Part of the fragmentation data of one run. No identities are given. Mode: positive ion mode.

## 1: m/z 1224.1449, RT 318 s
strong (>30%): 260.116 373.205
medium (5-30%): 104.058 129.106 149.080 187.151 215.145 217.145 230.127 243.089 261.116 325.200 344.198 358.170 360.239 374.211 400.261 492.278 501.317 520.279 558.318 619.347 674.914 722.433 848.535 903.050 903.558 904.057 909.547 909.864 910.233 943.586 952.590 1017.105 1017.606 1018.112

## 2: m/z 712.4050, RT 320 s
strong (>30%): 120.085 129.106
medium (5-30%): 102.058 104.056 110.075 129.070 136.080 149.079 155.087 159.095 183.081 183.117 186.130 187.150 195.119 197.135 201.129 203.073 209.099 214.162 215.146 233.172 240.107 240.142 243.145 251.157 258.117 260.114 261.170 300.129 357.188 358.166 373.201 401.180 661.429 661.931

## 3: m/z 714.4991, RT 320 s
strong (>30%): 120.084 129.107 136.080 260.114
medium (5-30%): 102.058 104.056 110.075 130.110 149.078 157.102 159.096 183.082 183.118 186.129 187.150 195.121 200.145 201.130 203.074 209.098 215.146 233.172 235.115 240.106 240.142 243.087 244.100 249.131 258.117 261.116 261.168 300.128 357.188 358.168 373.200 661.428

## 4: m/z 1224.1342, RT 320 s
strong (>30%): 104.056 129.105 149.079 187.149 217.144 229.125 260.114 287.178 373.202 520.276 838.521 1017.101
medium (5-30%): 197.140 199.119 204.093 214.129 232.120 243.090 260.153 296.133 344.192 359.184 401.176 443.277 483.305 521.279 602.383 675.908 782.981 827.742 903.559 944.585 953.578 1008.572 1017.604 1018.110

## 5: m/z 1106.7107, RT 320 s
strong (>30%): 120.083 129.106 240.104 329.159
medium (5-30%): 101.075 110.074 129.069 136.080 138.059 155.087 159.096 167.100 186.131 195.091 200.109 201.093 204.091 217.148 240.144 241.109 257.205 258.116 258.210 292.174 330.153 358.164 373.182 386.227 392.215 458.203 480.296 608.397 709.399 736.493 782.000 894.806

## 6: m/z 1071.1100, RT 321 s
strong (>30%): 187.147 260.112 373.197
medium (5-30%): 104.056 129.104 149.076 186.126 197.132 201.125 214.158 215.144 217.087 232.114 243.086 243.138 261.115 282.117 300.124 310.149 316.193 344.190 383.161 401.179 471.262 512.209 520.270 602.364 619.340 624.871 674.892 675.405 854.016 894.531 909.856 944.559 953.071

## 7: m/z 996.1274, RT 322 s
strong (>30%): 120.082 129.105 240.103 258.113
medium (5-30%): 101.075 102.058 110.073 110.098 136.077 159.096 173.098 173.131 183.077 186.127 200.143 201.126 207.118 228.139 240.137 241.106 259.113 273.139 277.119 300.125 329.151 330.161 339.204 372.196 374.133 458.194 459.190 528.324 691.896 709.052 802.380 898.555

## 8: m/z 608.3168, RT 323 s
strong (>30%): 110.074 129.105 156.080 596.279
medium (5-30%): 93.048 102.059 120.082 173.130 177.111 213.091 215.145 225.104 231.104 232.119 236.069 239.115 249.105 253.101 267.116 271.109 284.161 302.178 310.119 312.160 328.129 330.173 362.187 380.199 432.218 439.168 457.177 458.177 467.234 468.234 493.291 570.262

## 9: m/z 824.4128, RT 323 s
strong (>30%): 110.072 120.083 129.104 136.079 300.163
medium (5-30%): 141.102 143.118 155.085 159.096 166.088 169.100 171.114 171.150 173.098 185.092 187.145 199.110 209.095 215.144 216.100 226.122 227.112 233.132 233.169 235.121 251.152 261.161 276.177 283.153 286.144 295.128 375.181 385.251 526.298 539.228 622.045

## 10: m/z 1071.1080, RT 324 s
strong (>30%): 104.053 129.104 136.075 149.077 187.149 215.144 229.121 243.135 260.112 261.114 316.193 340.163 344.189 373.197
medium (5-30%): 129.070 138.057 169.131 173.128 243.083 244.112 300.126 304.118 328.231 383.166 401.175 471.281 571.365 628.354 644.329 661.412 661.918 675.397 691.393 834.481 909.540 909.856

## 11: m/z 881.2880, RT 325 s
strong (>30%): 110.073 120.081 129.104 136.076 173.131 228.134 284.125 358.176 593.326 593.830 692.389
medium (5-30%): 130.054 130.107 141.107 159.114 171.114 187.111 187.146 199.109 201.124 203.067 212.106 215.140 242.117 255.150 256.133 272.127 313.135 314.097 342.161 343.201 367.166 413.188 513.310 515.255 715.388

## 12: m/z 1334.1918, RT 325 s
strong (>30%): 120.082 166.089 277.120 295.130 453.203 582.249 685.255 814.301 979.379
medium (5-30%): 102.057 129.104 156.079 167.090 187.110 204.085 215.054 233.060 233.136 278.126 324.164 325.162 330.179 344.099 401.219 491.149 583.255 708.960 980.395 1231.221 1248.010 1259.250 1281.923 1324.344 1325.249 1329.587 1332.401

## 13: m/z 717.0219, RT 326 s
strong (>30%): 120.079 129.101 260.107
medium (5-30%): 101.072 102.053 104.053 110.072 133.061 136.076 149.074 157.098 159.092 160.078 169.133 185.124 187.144 197.129 199.070 201.121 212.141 215.138 217.088 226.118 227.065 238.152 239.149 240.133 242.151 244.092 251.147 258.144 373.187 401.166 549.265 558.326 661.403

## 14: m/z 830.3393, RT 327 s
strong (>30%): 129.102 136.075 240.096
medium (5-30%): 102.054 120.079 121.084 130.052 130.104 155.083 156.076 159.090 161.097 162.106 169.096 169.136 173.091 173.126 185.092 186.124 199.105 201.084 201.122 217.091 238.119 249.119 257.199 272.123 286.119 301.128 358.149 480.279 496.296 622.031 644.002 650.840 700.358

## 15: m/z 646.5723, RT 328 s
strong (>30%): 110.070 120.080 136.075 209.101 248.160 266.123 337.200 349.207 365.193 446.257 447.263 622.292
medium (5-30%): 102.054 129.102 130.085 147.112 157.133 171.113 181.100 199.108 201.087 207.110 230.147 238.125 248.111 337.164 395.169 408.235 421.686 428.249 436.230 442.238 495.232 523.228 594.297 595.295

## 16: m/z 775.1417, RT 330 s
strong (>30%): 110.070 129.102 136.075 159.090
medium (5-30%): 119.051 120.080 127.086 130.062 137.078 155.083 169.132 170.061 171.111 183.148 186.123 187.142 201.122 203.067 213.084 213.160 216.098 216.128 226.153 235.143 237.128 240.168 245.076 251.103 265.114 279.097 291.162 312.156 313.163 363.177 400.109 747.375

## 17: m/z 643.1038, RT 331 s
strong (>30%): 110.077 120.087 136.083 147.120 209.114 248.173 266.138 337.215 365.211 446.284 608.309
medium (5-30%): 102.060 103.060 119.057 129.072 129.109 130.093 171.122 173.101 181.113 201.098 207.122 238.142 248.127 282.159 337.181 349.225 372.196 372.698 381.171 408.255 428.274 436.252 447.286 493.276 622.328

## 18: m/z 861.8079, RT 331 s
strong (>30%): 110.077 120.087 129.109 136.082 147.120 157.104 159.100 185.104 216.108 226.130 248.174 266.135 337.218 338.221 349.229 365.213 366.215 408.254 428.272 436.251 437.258 446.286 493.278 861.807
medium (5-30%): 171.115 186.136 199.122 207.130 209.115 230.158 233.177 238.144 248.131 265.132 425.218 447.287

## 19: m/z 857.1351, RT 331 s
strong (>30%): 110.076 120.086 129.107 130.093 147.120 157.106 209.112 248.172 260.120 337.213 349.227 365.211 408.255 436.253 437.260 446.285 857.143
medium (5-30%): 136.083 171.121 181.111 183.120 199.081 199.117 215.150 230.165 238.139 240.148 266.143 280.152 346.191 373.209 401.186 428.273 447.287 493.274 726.463

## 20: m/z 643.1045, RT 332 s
strong (>30%): 110.077 120.087 136.082 209.114 248.173 266.137 337.214 436.253 446.283 608.308
medium (5-30%): 129.109 130.093 137.086 147.121 155.099 157.107 164.127 171.121 181.112 201.098 207.123 230.162 248.127 282.161 300.169 337.181 349.224 365.213 366.213 372.198 381.172 428.274 447.287 493.279 509.234 609.315

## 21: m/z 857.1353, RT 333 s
strong (>30%): 104.059 110.076 120.086 129.108 136.083 147.122 169.103 244.104 248.174 337.175 337.217 365.209 366.214 436.250 446.285 857.132
medium (5-30%): 101.077 141.110 159.095 173.136 187.151 199.116 201.133 209.112 211.119 213.172 226.129 228.144 228.182 230.162 237.175 238.189 266.141 334.191 338.219 447.288

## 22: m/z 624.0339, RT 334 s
strong (>30%): 622.029
medium (5-30%): 477.988 540.005
weak (<5%): 393.970 558.015

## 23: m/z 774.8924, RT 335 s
strong (>30%): 110.071 120.082 129.101 130.069 136.075 137.077 159.093 183.113 183.149 186.122 213.083
medium (5-30%): 104.054 119.048 130.086 141.066 155.080 157.061 160.097 167.081 170.058 173.130 185.161 197.128 209.089 216.098 226.156 227.100 235.106 241.081 245.073 261.161 265.112 304.112 499.273 584.322 634.329

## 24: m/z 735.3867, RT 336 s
strong (>30%): 120.080 129.102 136.073 187.106 233.163 243.131 261.152 376.187 475.252 735.385
medium (5-30%): 102.056 110.070 121.084 131.078 155.082 159.087 167.081 185.092 215.100 227.101 229.119 230.121 234.165 250.118 258.147 261.102 272.123 285.161 314.205 377.187 447.188 447.256 460.004 476.260 552.309 604.297

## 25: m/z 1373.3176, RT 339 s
strong (>30%): 129.101 138.050 233.163 260.158 261.159 342.130 461.240 687.410 1051.489 1051.985 1052.489
medium (5-30%): 126.055 147.076 201.119 204.087 314.171 407.152 429.198 460.219 462.240 502.290 531.187 574.320 643.361 658.389 659.308 670.321 689.405 774.454 885.466 903.471 904.471 928.358 1052.962 1318.241 1358.871

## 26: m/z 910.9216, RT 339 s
strong (>30%): 129.102 136.075 259.088 430.141
medium (5-30%): 110.073 130.067 153.101 156.080 159.089 159.109 169.131 172.061 172.108 173.144 185.124 197.128 199.109 201.086 214.118 219.140 226.154 243.130 252.102 270.107 277.119 298.133 304.118 345.197 376.157 389.245 423.207 440.223 534.218 614.254 622.027 749.380

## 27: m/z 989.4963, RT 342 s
strong (>30%): 110.069 120.077 129.099 136.072 173.125 183.070 201.118 240.089 246.176 258.103 258.139 315.158 329.177 357.168 358.165 428.205 429.207 625.330 989.498
medium (5-30%): 114.051 166.082 169.090 171.077 189.082 199.070 199.103 231.094 246.139 299.211 311.168 377.141 377.212 393.162 593.299 694.330 704.898

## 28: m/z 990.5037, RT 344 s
strong (>30%): 120.080 129.101
medium (5-30%): 102.056 110.070 126.057 130.066 132.083 136.072 159.091 167.077 171.115 175.112 186.088 189.083 197.128 199.106 221.113 229.121 241.080 244.107 258.106 267.092 268.162 271.141 274.108 300.140 316.135 332.113 342.126 397.217 411.194 428.208 438.235 481.288 956.437 990.517

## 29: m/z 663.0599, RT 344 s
strong (>30%): 120.079 129.101 622.026
medium (5-30%): 102.052 131.071 136.073 142.062 143.115 149.076 155.080 159.088 185.088 187.125 195.087 195.108 199.066 212.113 213.089 213.160 234.095 243.148 249.118 250.143 268.165 273.139 275.119 278.112 283.167 286.098 292.158 439.234 477.987 510.250 539.999 602.017 661.359

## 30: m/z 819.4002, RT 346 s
strong (>30%): 120.080 129.100 136.074 171.113 199.107 221.111 226.121 318.165 337.197 436.230
medium (5-30%): 110.069 121.084 126.052 130.059 155.090 159.089 167.081 182.092 183.150 185.094 195.113 201.108 204.084 212.106 227.101 248.111 256.126 266.124 269.124 285.134 300.152 319.174 365.191 466.245 590.821 736.362

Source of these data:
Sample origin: Homo sapiens
MS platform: maXis
Material: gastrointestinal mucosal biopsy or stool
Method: aqueous extract, maXis
Study: Human dataset
MassIVE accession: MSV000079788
